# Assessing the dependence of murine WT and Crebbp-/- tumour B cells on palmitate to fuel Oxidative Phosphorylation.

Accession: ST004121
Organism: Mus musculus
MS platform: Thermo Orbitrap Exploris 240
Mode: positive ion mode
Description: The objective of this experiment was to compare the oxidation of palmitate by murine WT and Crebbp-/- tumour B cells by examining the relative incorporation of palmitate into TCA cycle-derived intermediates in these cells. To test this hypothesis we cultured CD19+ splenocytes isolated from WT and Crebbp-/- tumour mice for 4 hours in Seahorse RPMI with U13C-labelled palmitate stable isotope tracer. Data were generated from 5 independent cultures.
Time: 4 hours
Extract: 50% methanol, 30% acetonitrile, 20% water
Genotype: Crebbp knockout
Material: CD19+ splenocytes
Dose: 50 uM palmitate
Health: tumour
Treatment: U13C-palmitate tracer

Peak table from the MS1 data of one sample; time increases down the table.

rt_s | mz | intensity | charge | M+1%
929 | 510.742 | 7.7e4 | - | -
929 | 534.787 | 7.7e4 | - | -
929 | 328.866 | 7.4e4 | - | -
929 | 80.954 | 7.0e4 | - | -
929 | 550.761 | 6.1e4 | - | -
929 | 634.743 | 6.1e4 | - | -
930 | 200.894 | 6.3e5 | - | -
930 | 322.832 | 4.1e5 | - | -
930 | 712.718 | 1.1e5 | - | -
930 | 612.761 | 1.1e5 | - | -
930 | 428.822 | 9.0e4 | - | -
930 | 734.699 | 8.5e4 | - | -
930 | 796.700 | 8.1e4 | - | -
930 | 406.776 | 5.3e4 | - | -
931 | 78.956 | 1.1e6 | - | -
931 | 404.778 | 1.5e5 | - | -
931 | 590.779 | 1.4e5 | - | -
931 | 526.716 | 7.1e4 | - | -
931 | 488.760 | 6.5e4 | - | -
931 | 714.716 | 5.3e4 | - | -
931 | 368.820 | 5.1e4 | - | -
932 | 284.838 | 2.0e5 | - | -
932 | 466.778 | 1.1e5 | - | -
932 | 344.840 | 1.0e5 | - | -
932 | 528.779 | 9.8e4 | - | -
932 | 324.830 | 7.7e4 | - | -
932 | 650.717 | 6.6e4 | - | -
932 | 730.690 | 5.3e4 | 1 | 58
933 | 282.840 | 9.2e5 | - | -
933 | 338.806 | 3.0e5 | - | -
933 | 382.796 | 2.3e5 | - | -
933 | 606.753 | 1.7e5 | - | -
933 | 644.709 | 1.7e5 | - | -
933 | 628.735 | 1.4e5 | - | -
933 | 384.794 | 8.2e4 | - | -
933 | 422.177 | 8.1e4 | - | -
933 | 750.673 | 7.7e4 | - | -
933 | 504.735 | 6.9e4 | - | -
933 | 332.162 | 6.7e4 | - | -
933 | 790.692 | 5.1e4 | - | -
934 | 216.868 | 6.8e5 | - | -
934 | 251.054 | 3.6e5 | - | -
934 | 243.981 | 2.6e5 | - | -
934 | 300.812 | 2.3e5 | - | -
934 | 354.780 | 1.9e5 | - | -
934 | 398.770 | 1.7e5 | - | -
934 | 544.753 | 1.2e5 | - | -
934 | 340.804 | 9.2e4 | - | -
934 | 828.648 | 8.3e4 | 1 | 59
934 | 213.101 | 6.2e4 | - | -
934 | 682.665 | 5.9e4 | - | -
934 | 260.858 | 5.9e4 | - | -
934 | 180.872 | 5.6e4 | - | -
934 | 266.152 | 5.4e4 | - | -
934 | 542.691 | 5.2e4 | - | -
935 | 96.928 | 4.5e5 | - | -
935 | 314.788 | 2.8e5 | - | -
935 | 232.842 | 2.4e5 | - | -
935 | 360.814 | 1.2e5 | - | -
935 | 482.752 | 1.0e5 | - | -
935 | 766.648 | 7.0e4 | - | -
935 | 400.768 | 7.0e4 | - | -
935 | 460.745 | 6.7e4 | - | -
935 | 630.733 | 6.5e4 | - | -
935 | 746.664 | 6.4e4 | - | -
935 | 662.681 | 6.2e4 | - | -
935 | 608.751 | 5.8e4 | - | -
935 | 506.797 | 5.8e4 | - | -
935 | 706.710 | 5.5e4 | - | -
935 | 414.744 | 5.4e4 | - | -
936 | 198.923 | 1.5e5 | - | -
936 | 218.866 | 1.4e5 | - | -
936 | 728.692 | 1.2e5 | - | -
936 | 566.735 | 9.3e4 | - | -
936 | 276.832 | 8.1e4 | - | -
936 | 288.007 | 7.4e4 | - | -
936 | 582.709 | 6.9e4 | - | -
936 | 812.674 | 6.6e4 | - | -
936 | 666.691 | 6.4e4 | - | -
936 | 821.660 | 5.1e4 | - | -
937 | 298.814 | 7.8e5 | - | -
937 | 194.085 | 4.4e5 | - | -
937 | 421.174 | 3.9e5 | - | -
937 | 460.770 | 1.4e5 | - | -
937 | 622.727 | 1.3e5 | - | -
937 | 444.796 | 1.3e5 | - | -
937 | 252.047 | 1.1e5 | - | -
937 | 560.727 | 9.9e4 | - | -
937 | 234.840 | 7.3e4 | - | -
938 | 420.752 | 1.1e5 | - | -
938 | 660.683 | 1.1e5 | - | -
938 | 744.666 | 1.1e5 | 1 | 40
938 | 277.095 | 1.0e5 | - | -
938 | 376.788 | 9.2e4 | - | -
938 | 316.786 | 8.8e4 | - | -
938 | 646.707 | 8.4e4 | - | -
938 | 356.778 | 8.3e4 | - | -
938 | 498.726 | 7.0e4 | - | -
938 | 476.744 | 6.9e4 | - | -
938 | 624.725 | 6.7e4 | - | -
